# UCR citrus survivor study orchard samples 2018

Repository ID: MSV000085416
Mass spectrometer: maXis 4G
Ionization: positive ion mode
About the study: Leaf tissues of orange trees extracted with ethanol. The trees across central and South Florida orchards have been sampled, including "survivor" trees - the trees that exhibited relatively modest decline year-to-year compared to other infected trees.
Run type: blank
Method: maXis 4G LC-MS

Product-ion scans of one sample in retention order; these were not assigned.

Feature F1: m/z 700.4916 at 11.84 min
strong (>30%): 123.0404 573.4903 574.4823 575.4999 577.5088 700.4852
medium (5-30%): 307.1475 427.2058 441.2965 572.5172 576.5126 578.5109 697.4927 698.4854

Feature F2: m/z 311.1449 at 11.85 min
strong (>30%): 181.0850 309.1202 311.1477
medium (5-30%): 169.0535 201.0549 215.0293 223.1021 241.1278 243.0550 245.0719 253.1316 257.0844 293.2864 309.1724

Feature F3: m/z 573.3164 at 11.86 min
strong (>30%): 81.0308 345.2397 346.2428 349.1350
medium (5-30%): 119.0802 125.0538 149.1318 169.0478 272.9092 313.1562 343.2295 345.2055 571.2886 571.4742

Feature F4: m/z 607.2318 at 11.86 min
strong (>30%): 197.0833 349.1435 350.1494
medium (5-30%): 82.9459 237.1131 244.1750 281.0841 299.0935 365.1154 381.3088 545.4297 587.5986 605.2863 605.4214

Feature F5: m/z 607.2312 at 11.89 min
strong (>30%): 349.1419
medium (5-30%): 81.0320 126.0768 137.0599 203.0767 264.1275 324.1449 346.2612 347.1826 367.1595 415.8103 463.2143 506.2359 603.4254

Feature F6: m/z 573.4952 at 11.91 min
strong (>30%): 345.2411 349.1462 573.4941
medium (5-30%): 81.0293 123.0398 125.0618 132.9923 195.0997 243.1704 251.0646 255.1130 515.4164 571.1981 571.2815

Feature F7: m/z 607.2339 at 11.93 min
strong (>30%): 345.2431 349.1430
medium (5-30%): 137.0578 164.0814 209.0789 262.8039 325.1585 333.1836 346.2505 350.1478 351.1480 357.9684 363.1789 605.4484

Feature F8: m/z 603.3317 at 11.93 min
strong (>30%): 345.2385 349.1475
medium (5-30%): 123.0801 155.1029 216.9205 229.0975 279.1276 279.1548 303.7293 347.2463 413.2262 475.3068 547.4194 601.4786

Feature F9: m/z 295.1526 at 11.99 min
strong (>30%): 293.1382 295.1532
medium (5-30%): 123.0389 137.0178 137.1015 147.1163 160.1173 170.0137 179.0657 195.1031 220.1804 237.1051 280.0892 286.0169

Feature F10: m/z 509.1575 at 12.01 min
strong (>30%): 251.0697 256.2664 281.0799 299.0869
medium (5-30%): 209.0786 232.2741 252.0759 265.0821 269.0751 282.0859 283.2605 284.2664 507.1817 507.2313

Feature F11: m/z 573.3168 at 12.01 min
strong (>30%): 81.0322 165.0585 243.1691 253.1444 345.2343 346.2438 347.2404 349.1386 367.1658 571.4794
medium (5-30%): 80.9477 248.0429 251.9897 490.0600

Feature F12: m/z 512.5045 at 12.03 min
strong (>30%): 256.2605 283.2644 512.5086
medium (5-30%): 80.9490 125.0572 148.0373 185.0332 189.0885 229.0849 274.2676 281.0777 282.0789 284.2642 386.2716

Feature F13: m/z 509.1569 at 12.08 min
strong (>30%): 251.0674 256.2625 281.0800 283.2642
medium (5-30%): 211.0841 252.0690 257.2637 265.0823 266.0849 281.1387 282.0833 369.1759 445.1187 507.1871

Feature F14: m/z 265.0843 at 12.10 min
strong (>30%): 90.9779 121.0548 123.0901 151.0303 152.9661 165.0551 177.1235 182.0468 189.0529 195.0782 195.8712 212.8815 232.8577 234.0646

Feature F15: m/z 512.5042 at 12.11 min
strong (>30%): 256.2663 283.2655 512.5092
medium (5-30%): 123.0453 125.1367 139.0630 153.0572 252.0891 253.1436 258.2747 281.0728 329.0047 418.3062 509.2515

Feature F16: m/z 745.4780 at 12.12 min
strong (>30%): 148.9959 745.4825
medium (5-30%): 83.0842 201.1222 209.0753 467.2465 597.4778 598.4800 599.4963 600.4935 619.4717 620.4214 620.4669 743.4520

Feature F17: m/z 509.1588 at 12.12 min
strong (>30%): 251.0677 256.2635 281.0795 283.2642
medium (5-30%): 123.0411 180.0841 190.1064 223.0401 282.0800 284.2769 439.9621 489.3947 507.1730 507.2898

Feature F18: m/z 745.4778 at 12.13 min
strong (>30%): 148.9977 745.4839
medium (5-30%): 95.0846 107.0841 109.1059 137.0572 137.1309 206.8809 300.9754 308.2907 337.2437 617.5128 619.4612 743.4601

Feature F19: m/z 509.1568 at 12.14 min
strong (>30%): 223.0900 251.0723 256.2630 281.0793 282.0807 283.2635 311.2906 507.1805 507.2541
medium (5-30%): 123.0386 182.0485 193.0846 231.0856 274.2732

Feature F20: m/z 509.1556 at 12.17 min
strong (>30%): 193.0838 228.2278 251.0719 252.0713 256.2617 265.0971 269.0772 281.0813 282.1393 283.2638 299.0822
medium (5-30%): 109.1021 275.1267 507.3708

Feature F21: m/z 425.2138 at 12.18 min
strong (>30%): 123.0422 179.1052 295.1077 423.1996
medium (5-30%): 135.0077 137.0552 193.0829 195.1064 237.1062 277.2127 293.9946 295.1602 344.9608 353.1598

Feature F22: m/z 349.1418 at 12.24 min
strong (>30%): 349.1414
medium (5-30%): 209.0777 210.9139 213.0076 213.0807 213.1628 225.0780 289.1357 291.1320 291.1653 291.2276 304.2072 347.1451 347.2580

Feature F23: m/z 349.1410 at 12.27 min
strong (>30%): 349.1407
medium (5-30%): 195.1015 228.0905 347.2549
weak (<5%): 86.0929 181.0817 185.0127 193.0858 233.1154 236.0539 237.1145 252.9551 275.1190 319.9650

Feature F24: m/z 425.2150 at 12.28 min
strong (>30%): 423.2351 425.2128
medium (5-30%): 98.0741 109.0892 123.0383 124.0545 150.0647 177.0885 179.0629 287.1269 295.1561 354.1363 411.1358 423.2054

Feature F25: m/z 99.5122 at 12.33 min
strong (>30%): 79.0003 88.0037 97.0081
medium (5-30%): 88.9999

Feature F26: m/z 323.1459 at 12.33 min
strong (>30%): 281.0790 323.1439
medium (5-30%): 153.0700 155.1003 189.0558 213.0563 239.0714 241.0529 255.0642 261.8946 271.0973 285.1040 311.1256 321.1677

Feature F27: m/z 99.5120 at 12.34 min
strong (>30%): 88.0034 97.0090
medium (5-30%): 78.9988 89.0014 98.0050

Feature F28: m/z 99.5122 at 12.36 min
strong (>30%): 78.9988 88.0029 97.0091 98.0097
medium (5-30%): 79.9973 89.0037 93.0562

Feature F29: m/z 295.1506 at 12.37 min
strong (>30%): 181.0827 185.0715 235.1393 237.1105 241.1299 243.0597 285.0766
medium (5-30%): 90.9778 137.0535 137.0972 177.0869 189.0543 236.1734 252.0742

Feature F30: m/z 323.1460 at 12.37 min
strong (>30%): 281.0775 323.1470
medium (5-30%): 177.0906 239.0725 243.8852 253.0878 255.0593 265.0981 271.0950 282.0737 297.1086 321.1674 321.2005 321.2391

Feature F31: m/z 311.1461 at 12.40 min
strong (>30%): 125.0262 137.0557 175.1464 181.1293 185.0546 193.0845 217.0518 223.0952 243.0622 258.0858 275.0880 275.2011 309.1198 311.1414

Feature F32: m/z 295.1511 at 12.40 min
strong (>30%): 295.1508
medium (5-30%): 123.0418 157.0831 165.0502 177.0887 181.0800 188.9939 195.1049 213.0572 236.1111 237.1094 238.1036 249.1120 293.1754

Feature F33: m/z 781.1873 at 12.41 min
strong (>30%): 781.1874
medium (5-30%): 281.0516
weak (<5%): 197.0531 200.1521 209.0147 223.0595 225.0551 255.1220 291.9065 304.2615 355.0786 425.0877 663.4625 719.6019

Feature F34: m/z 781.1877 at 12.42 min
strong (>30%): 781.1888
medium (5-30%): 355.0728
weak (<5%): 123.0420 207.0333 225.0516 239.0895 298.0857 356.0716 357.0637 360.0319 371.1037 373.1013 431.0896 446.1212

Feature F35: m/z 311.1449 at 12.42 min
strong (>30%): 123.0436 309.1326 311.1456
medium (5-30%): 157.0174 179.0704 181.0653 184.9863 193.0016 193.0844 193.8415 237.1087 269.0021 274.0545 309.2871

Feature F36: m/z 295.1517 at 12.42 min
strong (>30%): 237.1083 295.1526
medium (5-30%): 123.0404 179.1060 183.0296 193.0801 195.0994 205.0817 213.0571 235.1068 236.1273 274.0562 287.0268 293.1672

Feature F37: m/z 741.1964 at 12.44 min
strong (>30%): 281.0482 299.0629 300.0635
medium (5-30%): 147.0647 149.0445 225.0423 239.0948 266.9954 326.9662 355.0716 359.0305 429.0864 503.1147 504.1104

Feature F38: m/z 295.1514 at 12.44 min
strong (>30%): 90.9780 108.9637 123.0361 153.0731 195.0918 198.1098 205.0829 213.0562 223.0956 234.9938 237.1203 238.9986 247.0944 293.1715

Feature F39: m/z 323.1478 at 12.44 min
strong (>30%): 239.0728 241.0512 255.0639 271.0971 281.0825
medium (5-30%): 95.0871 128.0610 195.0988 223.0966 243.8848 247.9085 296.1383 297.1169 311.1199

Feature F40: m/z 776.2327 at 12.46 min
strong (>30%): 225.0429 253.1001 285.0092 297.0940 299.0583 355.0711 359.0298 371.1074 372.0965 373.0989 429.0843 429.1051 445.1238 503.1001

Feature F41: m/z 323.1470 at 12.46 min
strong (>30%): 323.1441
medium (5-30%): 147.0477 168.0545 200.0451 239.0715 241.0555 243.0718 255.0675 271.0948 281.0817 285.1059 299.0845 311.1322 321.2341

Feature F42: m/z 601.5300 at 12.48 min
strong (>30%): 345.2383 601.5293
medium (5-30%): 158.9691 193.0838 221.1125 237.1099 243.1626 244.1833 269.1381 515.1379 598.3715 599.2976 599.3477 599.5092

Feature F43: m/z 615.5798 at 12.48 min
strong (>30%): 615.5847
medium (5-30%): 123.0395 126.0498 158.1016 173.0596 177.0872 217.0519 234.8439 297.1725 367.2103 427.2030 577.4301 613.3215 613.4978

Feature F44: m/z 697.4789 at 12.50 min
strong (>30%): 148.9956 573.4863 575.4993 697.4748
medium (5-30%): 109.1049 147.1147 183.0412 223.1001 237.0997 245.1141 571.4634 574.5057 576.5105 695.4072

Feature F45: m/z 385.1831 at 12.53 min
strong (>30%): 123.0415 137.0555 255.1185 338.3441 383.1689 383.1965 385.1816
medium (5-30%): 125.1306 151.1095 179.0685 179.1055 253.1480 345.2420 383.2386

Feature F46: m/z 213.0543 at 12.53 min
strong (>30%): 213.0522
medium (5-30%): 98.9602 107.9652 117.9640 130.9107 138.0884 138.8482 141.0719 154.0896 161.0575 172.9787 174.9853 185.0379 185.0597

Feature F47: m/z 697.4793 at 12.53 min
strong (>30%): 148.9982 573.4869 574.4943 575.5041 697.4747
medium (5-30%): 94.0736 123.0415 165.0509 209.0775 347.0761 351.1742 420.2173 576.4940 577.5108

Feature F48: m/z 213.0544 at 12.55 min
strong (>30%): 213.0524
medium (5-30%): 110.0969 128.0654 139.9925 155.1080 173.9729 185.0547 186.0645 193.0004 194.0683 196.9731 198.0679 199.0425 203.9837

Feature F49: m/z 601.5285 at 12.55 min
strong (>30%): 601.5305
medium (5-30%): 80.9391 97.0679 113.0603 139.0663 222.0921 314.9773 345.2383 346.2389 415.2059 598.3150 599.3393 599.4189 599.4871

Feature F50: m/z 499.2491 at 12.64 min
strong (>30%): 121.0616 195.1000 237.1088 251.1284 259.0975 497.2405 497.2698 499.2518
medium (5-30%): 123.0417 137.0575 138.0674 139.1099 248.2493 295.1562

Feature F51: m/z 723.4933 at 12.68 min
strong (>30%): 148.9973 597.4860 599.5049 685.4385 721.4716 723.4845
medium (5-30%): 93.0711 150.0015 239.2513 248.1018 595.4648 598.5164 601.5217 721.3693

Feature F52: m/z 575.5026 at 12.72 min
strong (>30%): 345.2439 349.1422 575.5071
medium (5-30%): 123.0423 183.0980 195.0983 221.1168 243.1697 250.1878 333.1919 572.2790 573.2865 573.3126 573.4952

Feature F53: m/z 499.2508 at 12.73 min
strong (>30%): 237.1121 497.2396 497.2729 499.2496
medium (5-30%): 123.0428 135.0437 177.1275 189.0562 201.1640 235.1029 235.1289 251.1197 259.0987 295.1575

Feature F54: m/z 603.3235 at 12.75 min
strong (>30%): 601.5265
medium (5-30%): 125.0549 137.0567 153.0538 195.1022 209.0749 281.0958 345.2451 349.1425 551.8618 600.4360 601.2821 601.3885 601.4625

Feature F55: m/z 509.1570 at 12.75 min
strong (>30%): 251.0662 265.0810 281.0811 282.0829
medium (5-30%): 123.0416 149.0574 177.0888 271.1111 280.1429 299.0904 381.1512 507.2335 507.2717 507.3913

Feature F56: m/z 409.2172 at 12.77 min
strong (>30%): 407.2025 409.2231
medium (5-30%): 109.1001 121.0628 163.1108 193.0850 237.1094 251.1335 252.1308 265.1070 277.1453 333.1910 349.1943 387.0755

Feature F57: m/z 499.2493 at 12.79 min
strong (>30%): 237.1128 497.2414 497.2760 499.2480
medium (5-30%): 123.0414 124.0499 179.0720 190.0565 256.1214 259.0974 267.1223 291.1529 309.1641 365.1495

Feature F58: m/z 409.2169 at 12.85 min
strong (>30%): 407.2037 409.2171
medium (5-30%): 83.0097 113.0972 165.0505 193.1274 223.1311 243.0725 274.9861 291.1684 333.2066 340.7996 367.7716 407.1608

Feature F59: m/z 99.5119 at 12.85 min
strong (>30%): 88.0045 97.0088
medium (5-30%): 88.0874 89.0058 93.0592

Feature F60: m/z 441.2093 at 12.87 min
strong (>30%): 109.0261 123.0432 137.0554 197.0852 222.1172 223.0941 238.1149 385.1900 439.1979 439.2336 441.2063
medium (5-30%): 97.1029 209.0780 237.1084
